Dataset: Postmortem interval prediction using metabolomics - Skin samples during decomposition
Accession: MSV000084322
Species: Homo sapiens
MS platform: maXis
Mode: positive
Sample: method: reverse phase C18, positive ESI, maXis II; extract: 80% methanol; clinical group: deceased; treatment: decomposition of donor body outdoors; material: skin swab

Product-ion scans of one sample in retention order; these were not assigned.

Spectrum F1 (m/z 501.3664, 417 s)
501.374 999
175.137 74
499.355 66
261.112 57
498.277 55
499.298 54
87.042 29
319.072 29
273.186 28
499.388 27
196.132 26
253.222 26
177.110 25
279.200 25
498.241 24
202.186 24
109.109 22
297.224 21
443.175 20
461.275 20
233.076 19
254.151 19
499.436 19
215.138 18
159.137 18
234.165 18
299.266 17
320.228 17

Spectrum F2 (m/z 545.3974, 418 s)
545.402 999
337.106 199
338.113 65
543.337 36
233.072 36
210.120 26
337.051 21
199.159 21
526.059 21
99.084 20
109.084 20
488.314 20
525.346 19
223.113 18
181.126 18
444.317 18
227.122 18
267.120 18
543.415 18
225.073 16
139.115 16
126.100 16
234.069 15
461.311 15
529.380 15
261.113 15
282.977 15
261.097 14

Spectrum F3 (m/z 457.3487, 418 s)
457.345 999
211.205 138
229.210 78
455.332 77
287.252 42
212.196 38
117.094 35
389.172 30
411.318 28
275.265 27
137.038 27
109.064 27
261.185 26
123.110 24
261.116 23
334.013 22
399.307 22
84.025 22
93.072 22
141.030 21
311.233 21
209.048 20
211.173 20
417.340 20
135.046 19
377.266 19
189.159 19
227.059 19

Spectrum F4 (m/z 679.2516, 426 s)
365.136 999
337.104 518
677.479 232
366.142 195
338.107 77

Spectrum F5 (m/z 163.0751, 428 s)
163.076 999
105.032 907

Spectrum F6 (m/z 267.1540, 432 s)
249.142 999
249.219 822
243.012 588
231.091 533
249.077 500
211.120 455
234.144 300
258.726 200

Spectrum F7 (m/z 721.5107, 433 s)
721.510 999
337.106 65
719.431 52
365.103 45
291.162 42
719.487 40
233.089 37
395.227 36
413.330 36
417.289 36
215.158 31
295.144 30
342.194 29
392.246 28
421.223 27
663.436 27
531.325 26
157.154 26
381.133 25
437.217 25
479.264 25
261.116 25
719.348 25
283.151 24
718.479 24
392.128 24
441.299 24
341.249 23

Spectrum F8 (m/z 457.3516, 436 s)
455.350 999
439.366 85
395.328 82
437.323 82
439.333 79
421.329 67
422.357 65
441.361 64
437.359 63
203.149 55
332.250 54
271.153 52
440.347 52
191.171 49
410.326 47
187.141 47
269.227 44
205.203 43

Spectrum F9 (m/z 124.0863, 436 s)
124.089 999
123.075 192
123.961 176

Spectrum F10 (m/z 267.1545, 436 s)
267.158 999
213.175 72
240.016 50
209.125 48
265.243 43
174.089 39
249.230 37
174.956 30

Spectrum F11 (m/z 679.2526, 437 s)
365.136 999
337.104 403
366.139 211
338.106 137
367.140 40

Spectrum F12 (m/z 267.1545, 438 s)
267.153 999
215.755 114
183.092 79
248.107 74
265.253 52
249.084 25

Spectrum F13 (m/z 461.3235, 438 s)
461.323 999
458.364 132
459.290 86
459.364 82
324.207 77
183.121 76
210.144 76
207.136 75
303.233 75
277.115 74
428.357 74
416.355 72
251.129 70
459.341 66
176.092 62
189.104 62
399.201 62
443.332 62
203.183 60
147.105 59
381.318 58
175.140 57
422.345 57
265.133 56
132.091 55
345.182 55
225.108 53
263.085 51

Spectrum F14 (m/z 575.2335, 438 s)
337.102 999
365.129 674
261.115 323
366.133 224
338.105 162
573.407 162
277.213 157
233.083 127
291.291 123
337.037 115
539.394 111
386.161 108
221.150 107
297.184 107
367.182 104
256.114 101
573.370 100
263.164 99
295.229 95
199.033 93
304.163 93
338.009 90
337.008 88
263.107 82
573.150 80
243.237 78
573.310 78
133.085 77

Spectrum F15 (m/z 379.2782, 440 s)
379.276 999
363.218 189
303.231 158
377.270 158
280.184 146
252.175 139
179.180 127
227.165 127
337.089 124
346.248 122
159.118 120
276.692 112
263.218 110
377.216 110
377.342 105
207.209 65
326.303 62
211.107 43
373.266 26

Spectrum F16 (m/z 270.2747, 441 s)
270.277 999
159.079 75
109.109 62
149.092 61
175.144 55
159.125 53
227.173 50
211.178 43
254.247 34
161.090 31

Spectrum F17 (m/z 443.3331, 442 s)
443.334 999
233.079 279
441.327 231
234.084 148
315.078 126
427.337 123
123.117 113
335.272 107
352.086 98
165.106 95
441.374 87
207.205 86
95.086 82
371.143 80
259.030 72
315.241 72
346.192 72
348.175 72
391.337 72
273.220 67
119.081 66
177.023 66
343.060 66
181.134 64
367.321 64
423.314 64
277.228 62
259.164 58

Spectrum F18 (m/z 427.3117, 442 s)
427.315 999
425.338 279
180.993 251
163.063 230
126.059 215
255.182 206
173.093 203
235.242 203
353.273 203
122.087 200
121.107 191
425.240 182
149.056 173
409.318 164
266.232 157
166.075 148
425.101 148
285.073 145
290.178 139
175.146 136
383.239 133
254.158 121
412.339 121
365.146 118
247.238 115
379.278 115
285.204 112
391.312 112

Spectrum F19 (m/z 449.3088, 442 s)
449.302 999
301.181 213
428.341 213
447.298 201
447.273 194
429.303 192
411.370 175
241.127 170
310.231 160
243.202 153
236.245 146
171.216 144
168.031 137
401.317 137
393.289 134
175.117 129
221.145 127
389.353 127
281.154 125
169.107 122
317.214 122
383.301 122
201.083 117
204.154 117
304.162 117
349.289 117
356.273 115
431.335 113

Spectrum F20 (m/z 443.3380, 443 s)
233.081 999
441.314 946
389.182 411
259.035 391
215.141 338
109.094 266
193.162 266
177.045 258
233.025 234
241.165 234
427.303 234
405.331 230
288.214 226
235.149 222
127.090 213
257.217 213
263.102 213
427.340 209
135.076 205
283.158 205
423.314 205
425.392 201
373.344 197
163.154 193
203.147 189
219.162 189
197.086 185
233.209 185

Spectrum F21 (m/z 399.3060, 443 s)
397.298 999
379.321 408
380.316 310
109.100 266
274.246 254
168.994 251
176.007 243
269.071 224
341.286 224
147.117 221
169.040 172
353.338 165
181.129 161
141.126 157
215.186 157
270.195 157
379.208 157
255.155 150
338.097 150
339.262 150
260.217 138
299.159 138
381.277 131
361.293 123
321.300 120
396.264 120
330.199 109
380.250 94

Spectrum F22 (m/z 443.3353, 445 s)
443.331 999
441.322 417
233.080 147
441.278 147
327.278 141
315.098 136
389.162 133
171.099 123
125.053 120
409.358 120
399.226 110
247.236 108
212.148 103
284.273 99
245.140 95
175.155 94
294.257 87
180.071 84
201.167 84
249.214 84
282.243 82
316.090 81
175.120 79
247.147 76
161.139 74
413.306 73
159.116 71
235.149 71

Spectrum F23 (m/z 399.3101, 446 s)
399.314 999
397.294 271
137.121 165
296.151 146
299.155 142
239.137 138
107.073 114
363.224 112
287.173 110
379.358 110
227.142 106
235.171 98
381.322 96
241.056 90
309.247 86
379.286 84
175.141 80
348.345 70
380.330 66
165.162 52
273.138 42

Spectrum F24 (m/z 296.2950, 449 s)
296.295 999
252.243 80
153.091 77
100.071 69
198.186 67
169.125 63
143.082 61
247.223 61
189.118 60
95.084 57
209.106 56
180.149 55
233.151 53
211.110 48
259.166 47
278.239 47
158.110 46
294.208 42
233.226 41
212.197 40
114.087 39
255.230 37
280.104 34
277.198 14

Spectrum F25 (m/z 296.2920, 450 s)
296.289 999
99.077 163
138.096 153
227.193 141
169.119 138
250.211 135
233.225 118
197.146 115
159.117 113
255.193 103
97.976 95
195.130 95
175.077 90
278.177 80
163.060 70
243.190 65
280.238 63
235.031 55
277.142 55
181.836 45
263.854 43

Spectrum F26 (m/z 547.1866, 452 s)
337.101 999
338.108 451
233.077 279
545.398 225
233.050 143
545.349 131
96.058 115
291.157 113
545.314 101
235.131 96
324.245 87
249.184 85
389.330 84
391.239 84
185.116 80
265.142 78
257.183 77
475.243 75
544.369 73
223.136 70
336.978 70
527.394 70
249.112 66
295.112 66
308.157 66
163.077 65
225.122 65
441.059 63

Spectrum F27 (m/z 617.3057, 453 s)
617.305 999
269.138 195
315.099 189
315.050 103
615.432 103
615.391 81
180.060 61
487.160 61
561.228 61
259.029 55
203.115 52
317.173 50
543.236 48
614.427 47
351.151 45
389.168 43
285.142 39
289.115 38
411.172 38
337.105 36
260.900 35
331.182 35
372.247 33
166.073 31
195.079 31
307.102 31
331.034 30
331.055 30

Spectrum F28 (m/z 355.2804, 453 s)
355.279 999
331.309 123
353.289 99
337.262 95
117.073 81
227.080 79
131.094 71
268.266 70
335.290 70
319.175 67
155.141 64
353.234 59
255.219 56
213.149 55
119.074 53
188.997 50
230.084 45
135.122 42
309.242 42
333.250 40
339.329 38
223.194 34
121.079 31
207.227 21
208.160 17
313.846 17

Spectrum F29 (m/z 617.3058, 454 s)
617.306 999
315.093 168
389.165 129
259.038 108
331.100 100
337.103 98
269.129 73
561.223 73
195.060 60
614.465 58
543.243 56
437.350 55
117.073 54
561.256 54
172.107 50
275.031 49
390.180 49
295.227 47
615.390 47
315.051 47
179.069 45
281.247 44
249.112 42
258.961 41
315.269 40
581.454 40
332.054 40
323.225 39

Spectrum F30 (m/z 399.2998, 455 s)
397.294 999
105.072 370
381.347 341
380.317 336
171.109 331
383.319 326
170.156 317
301.193 317
123.106 312
397.206 312
125.135 307
350.296 302
380.305 283
382.361 248
96.071 234
239.142 234
383.347 224
363.275 210
233.071 205
339.208 205
311.139 97
247.301 88

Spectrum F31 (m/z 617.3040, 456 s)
617.302 999
315.092 207
259.028 97
275.029 72
269.126 69
615.410 68
389.155 65
337.086 46
561.242 42
316.096 36
543.230 32
390.168 30
337.036 29
261.032 27
193.169 26
259.005 26
337.113 26
213.111 26
603.488 26
317.157 25
365.129 25
317.104 24
488.182 24
179.044 24
207.082 24
352.144 24
117.090 23
333.120 23

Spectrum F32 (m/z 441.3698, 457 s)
439.322 999
441.366 558
235.170 497
423.321 345
405.353 338
425.322 318
406.357 293
217.161 264
213.163 251
189.161 226
295.222 215
439.262 206
233.090 188
187.096 184
423.368 181
313.261 170
159.098 168
231.210 164
95.081 159
285.183 155
407.304 155
439.242 150
190.167 148
187.146 143
223.166 143
359.247 137
259.200 134
109.106 132

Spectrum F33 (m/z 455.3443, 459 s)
455.347 999
437.330 396
251.053 313
167.082 270
381.302 236
453.339 220
438.357 198
395.318 190
453.313 190
231.146 185
439.335 185
183.103 177
149.136 174
299.182 171
121.102 166
189.153 155
203.049 155
201.133 150
113.133 145
185.127 145
229.165 145
235.207 139
313.335 139
419.324 139
127.065 137
281.129 137
293.285 137
233.158 131

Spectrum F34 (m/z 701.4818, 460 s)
701.478 999
699.413 94
355.060 78
111.077 74
366.140 71
545.298 70
275.056 69
314.262 67
319.151 65
365.120 65
607.263 65
365.147 64
212.151 63
491.214 63
326.174 61
360.276 61
667.325 61
247.168 59
683.487 59
127.037 58
189.130 57
178.114 56
163.076 55
227.135 54
337.095 54
360.159 54
233.014 53
310.243 53

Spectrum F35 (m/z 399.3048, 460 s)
399.304 999
397.281 181
191.109 133
303.234 131
271.241 114
241.053 108
379.341 102
132.101 98
287.194 96
381.254 96
219.211 91
283.250 85
325.272 83
380.174 83
205.020 81
245.149 58
381.296 52
363.323 50
397.205 50
95.053 44
328.170 42
356.269 42
295.151 37
352.382 37
397.323 23

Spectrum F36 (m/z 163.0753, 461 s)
163.073 999
105.035 650
120.849 55

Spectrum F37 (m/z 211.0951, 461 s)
149.061 999
105.032 731
150.059 289
211.095 253
84.082 158
111.124 140
166.096 128
173.848 76
149.020 73

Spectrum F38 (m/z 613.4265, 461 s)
613.421 999
299.194 44
427.332 40
269.142 38
611.417 34
595.438 34
318.174 33
597.365 28
428.357 27
143.076 27
231.212 26
277.211 25
287.159 25
115.040 24
371.232 24
189.056 24
337.092 24
177.130 22
317.171 22
417.272 22
596.439 21
593.449 21
230.126 20
291.144 20
245.148 19
255.738 19
261.217 19
271.097 19

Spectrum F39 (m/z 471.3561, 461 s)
191.069 999
453.326 847
424.338 686
295.218 644
425.352 576
128.143 568
331.262 568
454.345 559
329.222 551
233.083 542
451.311 517
425.244 508
469.330 508
468.246 491
453.273 474
274.110 466
303.194 466
299.271 457
109.091 440
398.194 440
423.302 440
411.249 423
223.170 415
342.329 407
371.207 407
469.071 407
185.048 398
469.396 389

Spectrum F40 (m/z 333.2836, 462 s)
149.055 999
180.110 239
317.281 233
203.122 204
93.066 184
91.057 181
107.091 181
249.171 181
113.115 178
133.085 172
213.158 172
291.159 166
231.128 163
291.188 157
229.194 154
150.032 146
109.109 143
169.133 140
175.137 140
291.240 122
147.122 117
205.117 111
221.152 111
235.169 99
251.184 96
265.201 90
315.267 82
179.132 79

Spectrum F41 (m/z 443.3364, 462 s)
443.336 999
441.331 483
425.345 294
423.354 185
301.221 171
427.356 158
175.152 142
187.064 142
163.152 134
345.193 129
125.129 127
191.176 127
345.257 127
405.239 127
169.120 119
219.169 117
241.193 117
396.234 115
215.152 113
217.185 113
222.149 113
241.161 113
135.120 111
311.215 109
221.267 107
419.292 107
428.370 107
156.084 103

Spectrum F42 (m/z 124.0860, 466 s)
124.087 999
124.060 176

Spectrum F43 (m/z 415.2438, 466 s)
415.239 999
395.370 119
307.249 117
399.324 111
233.144 107
397.322 107
125.039 96
360.377 96
217.089 88
413.139 85
413.247 83
205.160 78
206.201 78
328.308 76
303.238 75
215.025 73
413.316 72
309.282 70
149.050 68
323.351 68
400.336 68
339.178 67
265.134 60
355.334 60
398.308 60
235.139 59
189.935 54
313.212 46

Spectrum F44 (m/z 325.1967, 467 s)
325.197 999
265.243 82
171.134 79
181.159 73
209.186 64
283.248 63
266.251 52
93.067 46
248.248 43
168.152 39
185.150 39
163.144 38
284.229 38
212.208 38
95.085 37
284.266 37
135.115 37
153.134 34
128.153 33
184.149 33
285.283 33
323.171 33
198.191 31
199.173 31
323.081 30
205.210 30
123.119 28
309.291 28

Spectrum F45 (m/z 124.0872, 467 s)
124.088 999
124.054 237
123.099 93
124.503 39
124.403 29

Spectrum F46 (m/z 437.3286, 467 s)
437.333 999
149.094 306
313.250 273
213.074 259
435.308 255
284.190 241
421.383 241
245.145 237
421.331 233
312.276 219
311.260 211
419.222 208
186.125 204
134.101 200
341.233 197
201.164 193
417.309 186
435.267 182
307.226 179
368.287 160
163.069 157
435.337 157
251.128 153
299.188 153
183.139 150
247.207 150
173.134 146
229.199 139

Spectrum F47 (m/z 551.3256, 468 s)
551.321 999
549.373 118
449.233 96
549.295 65
283.269 62
340.066 55
477.110 53
311.268 51
228.158 49
203.081 48
530.384 48
427.281 46
549.428 46
377.176 45
265.254 41
365.136 40
371.101 40
478.268 40
194.095 39
261.107 39
302.098 38
451.103 38
177.130 37
337.225 36
293.138 35
478.219 34
549.207 34
250.175 32

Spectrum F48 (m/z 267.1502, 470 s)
267.151 999
111.061 137
265.246 133
131.085 130
183.207 103
265.226 96
249.140 83

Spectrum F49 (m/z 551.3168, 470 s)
551.315 999
549.379 226
477.232 112
549.310 102
449.256 71
234.079 57
234.018 54
261.222 52
149.090 47
377.012 45
95.016 42
224.200 42
325.192 39
449.157 39
298.281 38
341.096 36
391.183 36
377.179 34
378.202 34
310.159 33
450.461 33
231.050 31
231.093 31
271.151 31
338.061 31
237.156 28
334.102 28
349.189 27

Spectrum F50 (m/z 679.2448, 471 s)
365.131 999
337.103 458
366.138 200
338.104 143
367.149 49

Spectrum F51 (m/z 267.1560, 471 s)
267.152 999
249.142 193
250.123 161
94.067 138
177.165 129
264.051 74
175.150 72
208.872 57
